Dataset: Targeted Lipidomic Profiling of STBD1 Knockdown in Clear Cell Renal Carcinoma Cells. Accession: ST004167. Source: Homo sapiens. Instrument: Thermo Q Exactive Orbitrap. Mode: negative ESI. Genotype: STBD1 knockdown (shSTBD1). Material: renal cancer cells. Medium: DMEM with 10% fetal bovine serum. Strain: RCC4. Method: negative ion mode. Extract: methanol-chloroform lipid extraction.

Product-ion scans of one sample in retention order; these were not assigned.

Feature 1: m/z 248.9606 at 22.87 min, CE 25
{"ions": [[112.9843, 100]]}

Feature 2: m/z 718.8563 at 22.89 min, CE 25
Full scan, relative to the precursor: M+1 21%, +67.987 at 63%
{"ions": [[438.8225, 47], [246.2489, 48], [242.9422, 100], [174.9557, 79], [121.9977, 37], [77.9955, 34]]}

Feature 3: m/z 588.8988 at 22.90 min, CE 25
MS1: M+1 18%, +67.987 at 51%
{"ions": [[567.8376, 29], [248.9607, 58], [156.6701, 31], [112.9842, 97], [110.7244, 30], [99.6601, 27], [97.4764, 100]]}

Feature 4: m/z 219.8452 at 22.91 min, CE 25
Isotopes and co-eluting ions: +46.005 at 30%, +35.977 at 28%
{"ions": [[219.8453, 100], [194.1839, 8], [163.2290, 7], [149.1043, 7], [97.4779, 14], [86.2632, 7]]}

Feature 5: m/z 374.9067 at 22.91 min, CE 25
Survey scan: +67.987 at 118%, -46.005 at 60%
{"ions": [[319.9691, 41], [238.8797, 52], [212.0353, 34], [131.1212, 27], [130.0889, 32], [102.9550, 100]]}

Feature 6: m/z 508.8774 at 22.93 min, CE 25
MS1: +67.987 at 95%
{"ions": [[304.9144, 100], [300.3008, 17], [174.9554, 31], [110.0089, 18], [94.1275, 24]]}

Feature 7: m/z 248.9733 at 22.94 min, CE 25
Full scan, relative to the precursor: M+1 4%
{"ions": [[248.9731, 100], [112.9843, 1]]}

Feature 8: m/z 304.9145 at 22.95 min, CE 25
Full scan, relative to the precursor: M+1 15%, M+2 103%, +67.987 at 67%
{"ions": [[227.4494, 8], [204.4892, 8], [198.7455, 9], [174.9554, 100], [146.9609, 11], [135.9303, 9], [105.3865, 8], [97.4810, 9], [97.4754, 9], [85.3557, 7]]}

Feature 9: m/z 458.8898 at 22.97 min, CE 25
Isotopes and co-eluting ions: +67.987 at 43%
{"ions": [[405.4109, 63], [398.3502, 56], [322.9113, 63], [254.9248, 100], [186.8492, 52], [180.0910, 54], [174.9549, 59]]}

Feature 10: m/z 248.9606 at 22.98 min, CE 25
{"ions": [[112.9844, 100]]}

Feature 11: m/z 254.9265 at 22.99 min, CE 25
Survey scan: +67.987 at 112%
{"ions": [[202.1081, 7], [186.9399, 100], [112.9838, 8], [78.9571, 13]]}

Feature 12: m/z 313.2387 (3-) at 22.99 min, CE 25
{"ions": [[869.9081, 37], [836.5508, 40], [370.6758, 31], [323.1565, 28], [313.2383, 90], [253.7932, 37], [248.9734, 69], [248.4088, 32], [244.8963, 50], [191.3143, 33], [140.4913, 28], [130.8996, 29], [114.9347, 56], [97.4788, 100], [75.0070, 59]]}

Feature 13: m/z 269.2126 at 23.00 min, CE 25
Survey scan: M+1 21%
{"ions": [[269.2126, 100], [225.2200, 15], [142.6598, 11], [97.4811, 15], [97.4757, 11], [83.8392, 7], [76.1423, 9]]}

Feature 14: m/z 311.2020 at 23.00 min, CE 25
{"ions": [[311.1982, 29], [282.8839, 8], [226.7746, 4], [174.9554, 100], [146.9600, 6], [82.0608, 4]]}

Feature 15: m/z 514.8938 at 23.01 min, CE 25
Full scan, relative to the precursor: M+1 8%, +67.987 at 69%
{"ions": [[297.4586, 12], [254.9588, 11], [242.9429, 62], [174.9555, 100], [169.3827, 9], [124.1837, 9], [121.7331, 11], [116.3676, 9], [97.4809, 11]]}

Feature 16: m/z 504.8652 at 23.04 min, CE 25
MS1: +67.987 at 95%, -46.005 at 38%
{"ions": [[366.7923, 100], [352.9035, 81], [295.1592, 89], [232.9141, 79], [199.2154, 77], [111.1370, 64], [109.0946, 64], [93.0776, 63]]}

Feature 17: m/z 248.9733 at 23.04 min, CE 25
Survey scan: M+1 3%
{"ions": [[248.9731, 100], [112.9844, 1]]}

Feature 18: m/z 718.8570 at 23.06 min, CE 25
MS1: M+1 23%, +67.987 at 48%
{"ions": [[522.0405, 32], [505.9536, 44], [313.1161, 28], [242.9436, 52], [174.9558, 100], [144.9917, 33], [129.1275, 32], [126.9045, 39], [100.9565, 30]]}

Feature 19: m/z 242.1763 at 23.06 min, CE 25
{"ions": [[242.1755, 100], [174.9551, 91], [154.4101, 12], [146.9599, 21], [137.5296, 12], [97.4777, 22], [95.7494, 10], [91.6641, 10], [89.3730, 10]]}

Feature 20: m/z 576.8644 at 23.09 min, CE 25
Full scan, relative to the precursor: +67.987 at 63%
{"ions": [[304.9143, 100], [302.5650, 47], [263.8377, 41], [241.5811, 52], [121.5542, 40], [97.4765, 70]]}

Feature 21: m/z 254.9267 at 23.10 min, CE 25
{"ions": [[215.9760, 6], [211.1720, 7], [186.9401, 100], [180.0482, 7], [78.9571, 11]]}

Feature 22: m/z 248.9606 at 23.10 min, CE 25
{"ions": [[112.9843, 100]]}

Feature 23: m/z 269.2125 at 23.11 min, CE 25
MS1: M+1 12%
{"ions": [[269.2118, 100], [169.2592, 13], [140.8960, 13], [140.5197, 11], [111.6349, 12], [107.2561, 11], [97.4793, 35], [86.4028, 12], [76.7741, 12]]}

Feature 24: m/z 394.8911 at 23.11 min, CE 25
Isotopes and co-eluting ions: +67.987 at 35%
{"ions": [[256.1264, 32], [190.9282, 96], [146.9380, 100], [111.2682, 31], [110.5273, 30], [97.4779, 78]]}

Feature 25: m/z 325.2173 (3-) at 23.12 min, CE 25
{"ions": [[791.5605, 20], [579.9349, 18], [575.2561, 61], [575.1753, 21], [441.3503, 16], [352.2501, 17], [342.6490, 19], [325.2172, 100], [155.6725, 19], [135.0281, 17], [125.7597, 20], [115.6402, 19], [97.4775, 22], [78.6101, 20], [77.8846, 19]]}

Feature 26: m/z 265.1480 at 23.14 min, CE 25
{"ions": [[265.1477, 100], [186.6888, 13], [155.8855, 12], [138.3012, 16], [124.5335, 13], [99.4165, 14], [97.4805, 18]]}

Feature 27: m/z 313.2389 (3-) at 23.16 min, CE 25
{"ions": [[575.2290, 100], [403.2130, 27], [370.7238, 25], [313.2370, 65], [248.9744, 72], [244.8974, 64], [147.9330, 28], [132.1152, 26], [114.9353, 63], [101.4953, 30], [97.4781, 36], [75.0066, 75]]}

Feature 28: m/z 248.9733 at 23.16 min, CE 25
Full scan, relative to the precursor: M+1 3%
{"ions": [[248.9731, 100], [112.9843, 1]]}

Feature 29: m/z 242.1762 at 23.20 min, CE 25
{"ions": [[242.1757, 73], [239.1227, 15], [174.9553, 100], [146.9602, 33], [140.9538, 14]]}

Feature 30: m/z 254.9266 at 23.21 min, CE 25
{"ions": [[186.9398, 100], [78.9571, 10]]}
